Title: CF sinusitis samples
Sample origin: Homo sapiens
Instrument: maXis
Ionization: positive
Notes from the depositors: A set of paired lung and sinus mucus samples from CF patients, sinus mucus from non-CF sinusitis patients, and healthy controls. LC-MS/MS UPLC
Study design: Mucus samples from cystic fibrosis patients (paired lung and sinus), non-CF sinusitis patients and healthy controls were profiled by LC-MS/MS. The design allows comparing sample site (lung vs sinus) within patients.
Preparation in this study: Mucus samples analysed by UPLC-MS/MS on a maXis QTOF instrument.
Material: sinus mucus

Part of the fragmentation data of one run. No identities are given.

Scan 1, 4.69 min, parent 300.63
above 50% of base peak at m/z 243.63 / 252.64 / 244.13.
15-50% at m/z 261.64 / 225.62 / 218.11 / 194.59 / 221.10 / 276.92 / 195.10 / 195.58 / 230.64 / 213.10 / 235.63 / 231.61 / 180.58 / 197.58 / 246.90 / 234.94 / 245.09 / 263.64 / 107.08 / 236.61 / 222.39 / 234.62 / 235.13 / 250.61 / 207.14 / 201.94 / 105.07 / 260.91 / 280.90 / 270.91 / 253.14 / 164.97 / 214.92.

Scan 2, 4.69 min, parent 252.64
above 50% of base peak at m/z 192.94 / 216.93 / 234.94 / 188.61 / 221.63 / 141.57 / 185.94 / 161.57 / 169.60 / 216.62 / 195.11 / 197.43 / 231.43 / 201.95 / 218.93 / 218.96 / 220.91 / 222.14 / 175.10 / 95.08 / 181.61 / 200.61 / 109.99 / 167.07 / 194.94 / 210.95 / 230.91 / 113.99 / 158.59 / 183.94 / 252.95 / 217.97 / 224.96 / 138.54 / 210.61 / 243.62.

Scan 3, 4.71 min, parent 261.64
above 50% of base peak at m/z 200.93 / 218.94 / 236.95 / 238.95.
15-50% at m/z 143.99 / 189.07 / 211.93 / 219.97 / 242.96 / 180.94 / 162.92 / 212.94 / 219.95 / 240.43 / 254.97 / 200.97 / 222.46 / 133.98 / 160.99 / 230.92 / 97.99 / 145.00 / 124.97 / 103.06 / 183.83 / 252.63 / 243.94 / 196.92 / 203.04 / 224.45 / 234.95 / 229.91 / 230.64 / 175.05 / 228.93 / 101.95.

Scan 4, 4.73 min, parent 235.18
above 50% of base peak at m/z 230.93 / 198.92 / 234.94 / 192.95 / 173.93 / 172.93 / 178.94 / 191.95 / 183.93 / 200.95.
15-50% at m/z 225.95 / 143.90 / 200.92 / 213.93 / 164.93 / 201.93 / 140.95 / 187.94 / 157.01 / 188.45 / 155.08 / 132.90 / 160.91 / 186.93 / 203.05 / 222.93 / 124.09 / 170.08 / 183.91 / 86.10 / 101.95 / 127.00 / 142.92 / 156.96 / 212.01 / 168.93.

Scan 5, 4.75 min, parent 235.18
above 50% of base peak at m/z 234.95 / 194.91 / 216.94 / 198.92 / 125.48 / 166.45 / 201.46.
15-50% at m/z 172.43 / 230.95 / 139.94 / 218.94 / 173.93 / 186.94 / 200.93 / 152.96 / 116.93 / 221.92 / 163.45 / 195.92 / 208.93 / 101.95 / 135.08 / 142.07 / 170.93 / 203.93 / 191.95 / 212.92 / 165.07 / 134.96 / 174.93 / 174.95 / 196.93 / 202.89 / 207.96 / 146.98 / 155.92.

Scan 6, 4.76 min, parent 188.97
above 50% of base peak at m/z 149.12 / 148.02 / 153.45 / 170.96 / 162.97.
15-50% at m/z 105.07 / 118.97 / 166.47 / 178.93 / 153.95 / 116.93 / 90.91 / 134.09 / 130.07 / 152.95 / 150.98 / 138.46 / 134.94 / 153.11 / 121.04.
below 15% at m/z 123.58.

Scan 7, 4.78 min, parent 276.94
above 50% of base peak at m/z 134.94 / 234.95.
15-50% at m/z 194.91 / 239.94 / 116.93 / 248.95 / 230.95 / 149.03 / 228.94 / 212.92 / 257.91 / 205.92 / 158.97 / 177.90 / 198.92 / 260.96 / 169.97 / 180.95 / 185.93 / 194.93 / 216.94 / 238.94 / 252.93 / 125.00 / 160.99 / 217.87 / 142.91 / 152.95 / 174.92 / 135.94 / 147.04 / 170.95 / 162.92 / 99.99 / 270.42 / 188.97.

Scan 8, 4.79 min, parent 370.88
above 50% of base peak at m/z 312.90 / 290.90 / 354.88 / 275.95.
15-50% at m/z 320.38 / 329.99 / 322.87 / 352.87 / 297.49 / 289.89 / 293.86 / 262.16 / 237.02 / 139.08 / 290.93 / 261.88 / 278.08 / 337.89 / 232.42 / 336.88 / 216.89 / 258.89 / 251.44 / 308.91 / 313.20 / 322.90 / 162.94 / 324.35 / 310.91 / 350.88 / 300.41 / 305.37 / 242.91 / 196.95 / 327.92 / 305.87.

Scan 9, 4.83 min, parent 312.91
above 50% of base peak at m/z 252.91 / 251.91 / 288.93 / 260.92 / 270.92 / 237.10 / 281.90.
15-50% at m/z 213.89 / 263.90 / 192.92 / 118.00 / 282.92 / 273.12 / 261.92 / 259.90 / 278.99 / 201.08 / 229.92 / 296.92 / 256.88 / 134.09 / 109.10 / 195.91 / 269.92 / 291.90 / 297.10 / 136.01 / 272.48 / 294.91 / 278.91 / 229.89 / 313.11 / 204.93 / 235.20 / 258.90 / 211.99.

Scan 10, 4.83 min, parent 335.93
above 50% of base peak at m/z 296.91 / 294.90 / 292.90 / 256.89 / 281.41 / 258.88 / 273.57.
15-50% at m/z 331.93 / 228.94 / 242.93 / 234.94 / 221.92 / 276.91 / 202.11 / 274.15 / 225.39 / 254.87 / 263.92 / 272.89 / 293.88 / 103.03 / 276.89 / 300.90 / 310.91 / 312.87 / 251.91 / 220.92 / 252.34 / 212.92 / 334.16 / 238.87 / 216.92 / 290.93 / 330.93 / 123.06 / 146.10.

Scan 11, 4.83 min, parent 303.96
above 50% of base peak at m/z 239.94 / 269.92 / 241.14 / 215.90 / 232.93 / 263.92 / 260.92 / 267.91 / 178.99 / 185.91 / 276.93.
15-50% at m/z 264.90 / 270.92 / 245.86 / 209.95 / 234.90 / 246.90 / 227.88 / 254.93 / 231.94 / 160.03 / 141.15 / 194.92 / 227.03 / 236.06 / 270.42 / 243.93 / 268.91 / 253.03 / 226.92 / 278.94 / 139.01 / 242.94 / 262.93 / 252.94 / 244.92.

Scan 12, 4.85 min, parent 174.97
above 50% of base peak at m/z 174.97 / 138.95 / 116.94 / 134.94.
15-50% at m/z 156.96 / 133.99 / 142.99 / 135.98 / 143.99 / 173.47 / 135.00 / 115.97 / 155.51 / 124.98 / 152.95 / 97.96 / 105.07 / 148.94 / 145.95 / 120.93 / 120.95 / 140.96 / 122.95 / 136.01 / 150.95.
below 15% at m/z 107.05 / 104.01 / 156.24 / 118.26 / 146.39 / 139.96 / 164.98 / 117.21.

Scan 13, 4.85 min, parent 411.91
above 50% of base peak at m/z 316.85 / 370.88 / 350.87 / 368.88 / 391.20 / 274.90 / 217.95 / 310.92 / 297.90 / 334.87.
15-50% at m/z 287.35 / 321.37 / 324.23 / 361.95 / 290.00 / 330.51 / 331.38 / 189.02 / 369.89 / 109.10 / 292.91 / 294.94 / 352.88 / 389.30 / 311.19 / 215.18 / 273.86 / 324.82 / 333.99 / 349.05 / 287.14 / 379.84 / 332.87 / 341.24 / 319.58 / 206.91.

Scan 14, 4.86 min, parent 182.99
above 50% of base peak at m/z 115.97 / 158.97 / 124.98.
15-50% at m/z 134.98 / 156.97 / 150.96 / 97.99 / 176.98 / 122.95 / 88.95 / 106.96 / 132.02 / 134.94 / 97.96 / 98.46 / 178.99 / 135.95 / 133.98 / 104.95 / 142.98 / 138.95 / 140.96 / 125.47 / 154.96 / 140.03 / 133.08 / 171.97 / 98.96 / 119.96 / 122.09 / 177.98.
below 15% at m/z 174.97 / 169.90 / 101.95 / 152.95 / 178.90.

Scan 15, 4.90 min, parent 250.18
above 50% of base peak at m/z 234.94 / 191.94 / 147.04 / 175.93.
15-50% at m/z 165.43 / 232.93 / 121.03 / 216.94 / 224.45 / 145.10 / 177.10 / 182.94 / 209.95 / 176.91 / 98.00 / 156.89 / 146.99 / 217.44 / 194.97 / 202.93 / 215.95 / 194.92 / 200.95 / 219.94 / 98.99 / 140.14 / 188.03 / 99.99 / 158.93 / 100.99 / 192.94 / 162.94 / 204.98 / 214.93 / 198.92 / 186.93.

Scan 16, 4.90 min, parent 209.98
above 50% of base peak at m/z 124.97 / 106.96 / 152.95 / 122.95 / 194.91 / 140.96 / 125.99 / 116.47 / 121.93 / 134.94 / 163.96 / 97.96 / 107.01 / 143.95 / 133.98 / 110.97 / 142.99 / 172.97 / 112.46 / 168.92 / 160.97 / 176.98.
15-50% at m/z 116.94 / 171.96 / 178.91 / 103.05 / 143.00 / 107.46 / 115.97 / 132.90 / 194.99 / 174.99 / 120.95 / 121.03 / 168.97 / 187.93.

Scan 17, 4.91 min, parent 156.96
above 50% of base peak at m/z 115.97 / 124.98 / 133.98 / 88.95.
15-50% at m/z 142.99 / 106.97 / 138.95 / 98.46 / 125.47 / 114.02 / 107.47 / 107.96 / 98.96 / 135.48 / 116.97 / 134.95 / 152.95 / 137.13 / 104.95 / 109.03 / 143.49 / 97.96 / 116.93 / 116.47 / 134.98 / 140.96 / 147.05 / 135.98 / 121.03 / 130.07 / 121.05 / 143.98 / 119.02 / 113.96.
below 15% at m/z 61.59 / 120.96.

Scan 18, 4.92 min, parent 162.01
above 50% of base peak at m/z 116.93 / 127.94 / 120.94 / 124.97.
15-50% at m/z 162.04 / 88.96 / 156.97 / 138.96 / 97.99 / 133.98 / 134.94 / 97.96 / 142.98 / 106.96 / 101.95 / 132.07 / 131.06 / 155.99 / 102.01 / 128.94 / 146.10 / 158.97 / 95.09 / 107.71 / 135.94 / 147.09.
below 15% at m/z 148.94 / 133.20.

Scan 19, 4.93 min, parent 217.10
above 50% of base peak at m/z 163.98 / 126.96 / 183.96 / 194.91 / 164.92.
15-50% at m/z 201.95 / 140.96 / 156.94 / 158.97 / 129.98 / 174.96 / 193.02 / 134.94 / 153.43 / 142.95 / 176.47 / 120.95 / 158.93 / 178.98 / 138.96 / 210.92 / 180.92 / 186.94 / 95.05 / 132.10 / 212.92 / 200.95 / 213.91.
below 15% at m/z 102.01.

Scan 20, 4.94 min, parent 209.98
above 50% of base peak at m/z 134.94 / 194.91 / 124.98 / 133.98 / 140.96 / 138.97.
15-50% at m/z 142.98 / 155.45 / 163.96 / 106.96 / 125.46 / 134.48 / 115.97 / 143.99 / 158.97 / 172.97 / 120.35 / 129.99 / 138.93 / 152.95 / 163.43 / 128.91 / 174.98 / 139.97 / 137.44 / 177.98 / 118.94 / 160.98 / 176.98 / 198.94 / 122.95 / 88.95 / 180.91 / 204.91 / 158.93 / 127.01.

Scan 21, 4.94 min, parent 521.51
above 50% of base peak at m/z 292.90 / 507.51 / 424.49 / 367.88 / 418.46 / 442.48 / 500.50 / 499.51 / 395.14 / 475.40.
15-50% at m/z 480.49 / 390.19 / 401.82 / 418.33 / 447.63 / 274.57 / 453.94 / 387.85 / 407.87 / 347.03 / 455.84 / 312.46 / 433.48 / 451.99 / 456.85 / 389.34 / 432.49 / 368.47 / 416.83 / 498.99 / 374.00 / 462.20 / 395.49 / 489.49 / 498.50 / 430.88.

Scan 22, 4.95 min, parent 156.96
above 50% of base peak at m/z 133.98 / 124.98.
15-50% at m/z 142.98 / 115.97 / 106.96 / 125.48 / 115.88 / 121.03 / 137.45 / 97.96 / 134.94 / 132.98 / 98.46 / 82.86 / 140.96 / 98.96 / 107.47 / 135.48 / 120.94 / 106.99 / 125.97 / 88.95 / 156.98 / 107.96.
below 15% at m/z 90.95 / 132.01 / 139.01 / 146.97 / 152.96 / 116.93 / 118.93 / 134.17 / 116.91 / 101.95 / 132.90 / 134.27.

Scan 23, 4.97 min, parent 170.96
above 50% of base peak at m/z 134.94 / 116.93.
15-50% at m/z 128.06 / 135.50 / 129.08 / 152.95 / 133.98 / 122.95 / 164.46 / 97.96 / 136.93 / 136.01 / 140.95 / 118.93 / 140.92.
below 15% at m/z 170.96 / 116.89 / 124.99 / 88.95 / 123.03.

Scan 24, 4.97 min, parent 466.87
above 50% of base peak at m/z 292.90 / 325.86 / 233.89 / 370.89 / 352.87.
15-50% at m/z 393.81 / 424.52 / 354.34 / 362.31 / 314.85 / 317.91 / 360.83 / 366.88 / 295.08 / 384.38 / 357.22 / 440.98 / 345.38 / 296.88 / 430.87 / 208.56 / 388.86 / 393.32 / 263.88 / 242.92 / 379.86 / 409.16 / 414.88 / 135.01 / 344.89 / 365.87 / 388.93 / 410.83 / 175.02 / 306.84 / 318.86.

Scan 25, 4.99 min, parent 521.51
above 50% of base peak at m/z 498.50 / 507.49 / 451.49 / 373.39 / 395.50.
15-50% at m/z 437.80 / 406.36 / 367.48 / 499.01 / 429.36 / 489.50 / 134.09 / 395.99 / 481.82 / 339.47 / 372.85 / 456.10 / 416.93 / 442.49 / 237.11 / 301.91 / 434.84 / 468.82 / 341.03 / 436.99 / 445.84 / 386.87 / 416.84 / 433.47 / 350.87 / 386.98 / 391.20 / 508.04 / 490.49 / 385.84 / 394.88.

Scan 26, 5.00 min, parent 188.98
above 50% of base peak at m/z 116.93 / 159.98 / 169.00 / 125.94 / 137.01.
15-50% at m/z 122.95 / 108.91 / 151.46 / 156.97 / 156.09 / 175.91 / 121.97 / 154.97 / 133.07 / 146.97 / 91.06 / 156.91.
below 15% at m/z 125.62.

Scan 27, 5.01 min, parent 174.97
above 50% of base peak at m/z 156.96 / 116.93 / 138.96 / 124.97 / 144.96 / 146.97 / 99.96 / 133.98 / 47.68 / 174.97.
15-50% at m/z 134.94 / 122.95 / 140.95 / 120.95 / 132.07 / 132.96 / 143.04 / 121.03 / 168.92 / 88.95 / 127.94 / 173.11 / 53.89 / 158.97 / 157.97 / 139.80 / 175.05 / 175.22 / 143.08.
below 15% at m/z 143.24 / 140.54 / 143.17 / 175.17.

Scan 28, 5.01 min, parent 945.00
above 50% of base peak at m/z 945.00 / 825.14 / 183.12 / 351.24.
15-50% at m/z 212.10 / 231.07 / 763.78 / 662.03 / 377.23 / 761.61 / 530.27 / 793.68 / 203.12 / 332.14 / 825.67 / 215.10 / 228.13 / 798.65 / 842.71 / 844.62 / 852.38 / 738.66 / 851.60 / 60.41 / 746.76 / 111.54 / 516.54 / 240.92.
below 15% at m/z 499.78 / 810.66.

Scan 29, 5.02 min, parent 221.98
above 50% of base peak at m/z 134.94.
15-50% at m/z 117.93 / 176.98 / 158.97 / 140.96 / 150.95 / 122.95 / 193.96 / 148.73 / 152.95 / 180.95 / 116.93 / 190.92 / 81.51 / 157.98 / 149.03 / 161.91 / 168.93 / 171.93 / 195.00 / 170.97 / 192.95 / 109.03 / 156.97 / 192.44 / 113.96 / 116.91 / 154.00 / 194.86 / 153.93 / 152.93 / 97.97 / 101.95 / 119.96 / 198.96 / 212.93.

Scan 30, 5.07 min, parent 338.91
above 50% of base peak at m/z 185.90 / 240.93 / 296.93 / 169.08 / 273.91 / 267.37 / 258.89 / 310.91 / 237.87 / 242.92 / 262.89 / 202.87 / 119.02 / 174.93 / 234.94 / 248.38 / 254.88.
15-50% at m/z 258.92 / 280.41 / 300.91 / 148.13 / 180.93 / 231.93 / 308.94 / 292.90 / 313.91 / 330.92 / 245.88 / 295.91 / 295.89 / 260.90 / 254.91 / 259.88 / 261.70 / 274.93 / 223.89.

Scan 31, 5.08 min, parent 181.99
above 50% of base peak at m/z 140.96 / 133.98 / 116.93 / 124.98 / 134.94 / 136.77 / 120.96.
15-50% at m/z 154.95 / 106.96 / 160.97 / 140.98 / 97.96 / 100.93 / 176.98 / 88.95 / 115.98 / 141.95 / 150.96 / 96.97 / 134.03 / 136.01 / 151.95 / 138.95 / 122.95 / 142.98 / 156.97 / 158.97 / 101.95 / 177.98 / 102.97 / 164.97 / 137.98 / 156.28 / 152.06.
below 15% at m/z 107.01.

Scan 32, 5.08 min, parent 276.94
above 50% of base peak at m/z 152.95 / 180.95 / 134.94 / 170.96 / 194.91.
15-50% at m/z 234.95 / 260.92 / 205.43 / 203.93 / 205.92 / 212.94 / 207.39 / 210.91 / 197.09 / 240.64 / 273.41 / 251.92 / 200.93 / 237.03 / 118.92 / 193.91 / 217.92 / 241.44 / 248.94 / 255.95 / 218.92 / 250.92 / 187.93 / 123.13 / 151.01 / 173.97 / 222.93 / 230.94 / 183.91 / 204.41 / 97.99.

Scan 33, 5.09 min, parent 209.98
above 50% of base peak at m/z 176.98 / 194.99 / 123.95 / 186.93 / 122.95 / 106.96 / 120.95 / 155.04 / 135.96 / 157.97 / 187.03 / 97.96 / 144.45 / 158.98 / 172.97 / 176.91.
15-50% at m/z 146.91 / 124.97 / 143.95 / 177.91 / 198.94 / 170.97 / 116.93 / 138.13 / 111.97 / 159.98 / 180.93 / 194.91 / 140.96 / 88.95 / 150.95 / 137.99 / 189.06 / 143.99 / 203.99 / 196.93.

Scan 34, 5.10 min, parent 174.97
above 50% of base peak at m/z 138.96 / 174.97 / 156.96.
15-50% at m/z 116.93 / 118.94 / 152.96 / 142.98 / 170.96 / 119.89 / 134.94 / 158.96 / 142.03 / 127.94 / 137.03 / 140.96 / 146.93 / 157.96 / 159.09 / 166.96 / 90.90 / 122.95 / 115.05 / 133.98.
below 15% at m/z 160.37.

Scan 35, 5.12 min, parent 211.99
above 50% of base peak at m/z 186.97 / 158.97 / 133.98 / 124.97 / 125.47.
15-50% at m/z 88.95 / 178.96 / 164.47 / 140.96 / 175.98 / 144.49 / 172.97 / 89.95 / 144.98 / 170.97 / 120.94 / 176.98 / 122.95 / 137.03 / 169.43 / 178.91 / 194.91 / 134.94 / 99.04 / 138.99 / 157.02 / 201.92 / 134.48 / 169.91 / 200.95 / 115.97 / 168.96 / 174.13 / 147.01 / 135.44 / 138.96.

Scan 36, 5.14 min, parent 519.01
above 50% of base peak at m/z 474.81 / 442.49 / 424.48 / 400.19 / 445.79 / 394.84 / 443.37.
15-50% at m/z 467.02 / 412.56 / 451.50 / 432.82 / 442.58 / 454.84 / 458.95 / 399.81 / 398.82 / 415.37 / 438.35 / 416.83 / 211.15 / 492.83 / 507.50 / 406.84 / 402.99 / 498.51 / 508.00 / 356.88 / 415.96 / 499.02 / 302.92 / 499.48 / 320.13 / 363.90 / 449.03 / 500.79 / 358.88.

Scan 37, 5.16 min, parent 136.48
above 50% of base peak at m/z 116.93 / 120.08 / 134.94 / 97.96 / 88.96 / 121.09 / 136.12.
15-50% at m/z 117.97 / 116.97 / 108.08 / 106.96 / 115.99.
below 15% at m/z 129.56.

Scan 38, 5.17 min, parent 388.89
above 50% of base peak at m/z 149.02 / 361.88 / 300.34 / 351.87 / 174.94 / 332.87 / 297.90 / 300.91 / 301.92 / 310.90 / 328.88 / 350.87 / 387.04 / 153.06 / 256.89 / 236.90 / 264.37 / 220.11 / 289.11 / 370.91 / 276.20 / 299.01 / 355.91 / 252.92 / 318.90 / 374.46.
15-50% at m/z 280.89 / 295.90 / 276.89 / 225.39 / 153.95 / 359.88 / 234.91 / 270.43 / 314.87 / 222.05.

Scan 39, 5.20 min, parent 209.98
above 50% of base peak at m/z 142.99 / 140.96 / 122.95 / 194.91 / 133.98 / 168.97 / 160.92 / 115.97 / 171.04.
15-50% at m/z 106.96 / 124.98 / 173.47 / 151.01 / 173.93 / 171.98 / 88.95 / 134.03 / 180.92 / 156.98 / 183.03 / 125.94 / 187.93 / 97.96 / 134.96 / 175.11 / 193.95 / 116.93 / 136.94 / 84.96 / 177.98 / 178.91 / 176.98 / 186.97 / 132.92 / 123.95 / 152.95.

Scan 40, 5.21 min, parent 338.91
above 50% of base peak at m/z 296.92 / 290.90 / 308.91 / 329.88 / 140.92 / 233.91 / 218.90 / 140.14 / 261.87 / 311.18 / 278.87 / 212.93 / 242.88 / 281.91 / 129.00 / 272.89 / 257.40 / 289.57.
15-50% at m/z 224.90 / 314.88 / 304.88 / 260.90 / 278.91 / 162.01 / 282.88 / 294.91 / 258.89 / 260.86 / 328.92 / 262.87 / 279.88 / 114.09 / 238.87 / 277.88 / 338.91 / 276.89.
